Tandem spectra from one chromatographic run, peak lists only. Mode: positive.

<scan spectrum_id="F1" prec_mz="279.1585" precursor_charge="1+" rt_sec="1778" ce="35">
<mz>148.948 204.785 261.190</mz>
<rel_int>26 100 7</rel_int>
</scan>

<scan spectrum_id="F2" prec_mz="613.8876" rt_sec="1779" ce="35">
<mz>296.138 357.228 496.359 542.868 567.811 585.286 593.785 596.317</mz>
<rel_int>27 40 80 25 23 19 76 100</rel_int>
</scan>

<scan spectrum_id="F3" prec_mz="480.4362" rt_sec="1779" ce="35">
<mz>145.154 198.249 359.026 375.339 377.396 383.037 403.947 433.936 436.313 452.439 462.172 463.759</mz>
<rel_int>18 31 42 71 35 18 52 100 28 29 58 42</rel_int>
</scan>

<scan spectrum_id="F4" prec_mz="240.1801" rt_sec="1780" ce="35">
<mz>195.098</mz>
<rel_int>100</rel_int>
</scan>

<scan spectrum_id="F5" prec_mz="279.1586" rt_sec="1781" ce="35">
<mz>148.993 166.910 195.234 221.197 223.133 232.935 234.891 238.041 243.190 261.151 263.259</mz>
<rel_int>100 12 5 4 6 8 6 11 15 26 5</rel_int>
</scan>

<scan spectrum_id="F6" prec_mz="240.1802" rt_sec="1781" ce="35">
<mz>195.026</mz>
<rel_int>100</rel_int>
</scan>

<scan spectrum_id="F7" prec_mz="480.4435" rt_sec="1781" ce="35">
<mz>243.096 369.415 433.936 440.681 442.996 450.868 461.544 463.194</mz>
<rel_int>31 30 18 58 51 24 39 100</rel_int>
</scan>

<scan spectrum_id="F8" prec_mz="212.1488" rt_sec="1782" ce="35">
<mz>105.852 151.946 170.086 171.007 194.133 195.019</mz>
<rel_int>8 4 8 5 42 100</rel_int>
</scan>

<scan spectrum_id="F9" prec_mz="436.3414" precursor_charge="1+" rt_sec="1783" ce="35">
<mz>391.143</mz>
<rel_int>100</rel_int>
</scan>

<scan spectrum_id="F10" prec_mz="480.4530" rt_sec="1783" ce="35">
<mz>240.940 334.057 392.255 408.034 420.756 424.664 433.498 434.137 440.177 445.454 462.226 463.138 464.764 470.739</mz>
<rel_int>19 25 43 29 58 27 20 27 21 20 100 72 40 77</rel_int>
</scan>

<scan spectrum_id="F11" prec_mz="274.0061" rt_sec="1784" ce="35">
<mz>109.023 122.077 135.052 149.097 201.254 203.230 204.088 216.867 218.148 231.125 233.001 255.130 256.169 257.275</mz>
<rel_int>21 16 24 36 20 26 21 23 46 19 43 19 100 18</rel_int>
</scan>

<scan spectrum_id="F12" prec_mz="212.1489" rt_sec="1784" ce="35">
<mz>127.855 170.960 194.156 195.116</mz>
<rel_int>4 7 19 100</rel_int>
</scan>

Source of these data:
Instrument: LTQ-FT (Thermo Fisher Scientific)
Sample: blank or medium control
Title: LC-MS analysis of parsley
Accession: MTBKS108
